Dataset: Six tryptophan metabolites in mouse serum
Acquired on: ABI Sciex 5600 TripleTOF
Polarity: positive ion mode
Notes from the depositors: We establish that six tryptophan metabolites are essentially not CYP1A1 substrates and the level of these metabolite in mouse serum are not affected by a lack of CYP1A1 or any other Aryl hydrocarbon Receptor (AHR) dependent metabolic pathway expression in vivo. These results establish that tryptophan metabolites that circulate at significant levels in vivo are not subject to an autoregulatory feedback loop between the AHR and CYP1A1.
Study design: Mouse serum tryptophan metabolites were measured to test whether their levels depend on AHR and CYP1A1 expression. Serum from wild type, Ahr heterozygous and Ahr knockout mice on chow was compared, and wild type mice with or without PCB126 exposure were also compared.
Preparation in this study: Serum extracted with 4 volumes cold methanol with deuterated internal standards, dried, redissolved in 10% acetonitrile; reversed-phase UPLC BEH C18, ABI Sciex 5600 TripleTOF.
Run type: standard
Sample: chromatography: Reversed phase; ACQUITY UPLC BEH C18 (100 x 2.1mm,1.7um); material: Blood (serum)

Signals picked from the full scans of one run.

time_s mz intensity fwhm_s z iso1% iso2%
31 136.9225 1.0e2 24 - - -
31 237.8654 9.2e1 29 - - -
31 109.1010 8.6e1 26 - - -
31 123.0449 7.1e1 24 - - -
31 274.1702 7.0e1 17 - - -
31 338.8405 6.8e1 19 - - -
31 124.0733 6.7e1 33 - - -
31 216.1274 5.4e1 17 - - -
33 262.8591 2.2e2 31 - - -
33 255.1205 2.0e2 26 - - -
33 299.8598 1.7e2 12 - - -
33 284.8349 1.6e2 24 - - -
33 337.2203 1.4e2 19 - - -
33 179.1026 1.0e2 17 - - -
33 213.0739 9.3e1 26 - - -
33 459.2535 9.1e1 19 - - -
33 263.9004 5.5e1 14 - - -
36 191.9393 1.2e2 24 - - -
38 55.0064 1.9e2 19 - - -
41 295.8525 1.5e2 33 - - -
41 276.8940 1.2e2 14 - - -
41 209.9423 1.1e2 62 - - -
41 453.3044 9.7e1 24 - - -
41 183.9634 6.7e1 21 - - -
43 272.8803 2.4e2 14 - - -
43 253.8380 2.0e2 17 - - -
43 387.8270 1.8e2 17 - - -
43 353.8327 1.7e2 12 - - -
43 211.0937 1.6e2 55 - - -
43 271.1167 1.6e2 21 - - -
43 155.0029 1.5e2 19 - - -
43 153.1278 1.3e2 17 - - -
43 183.0627 1.2e2 59 - - -
43 234.9463 1.2e2 17 - - -
43 453.7846 1.2e2 38 - - -
43 161.9700 1.1e2 29 - - -
43 91.0542 5.5e1 29 - - -
45 223.0651 1.9e2 17 - - -
45 296.8611 1.7e2 33 - - -
45 155.0687 1.5e2 14 - - -
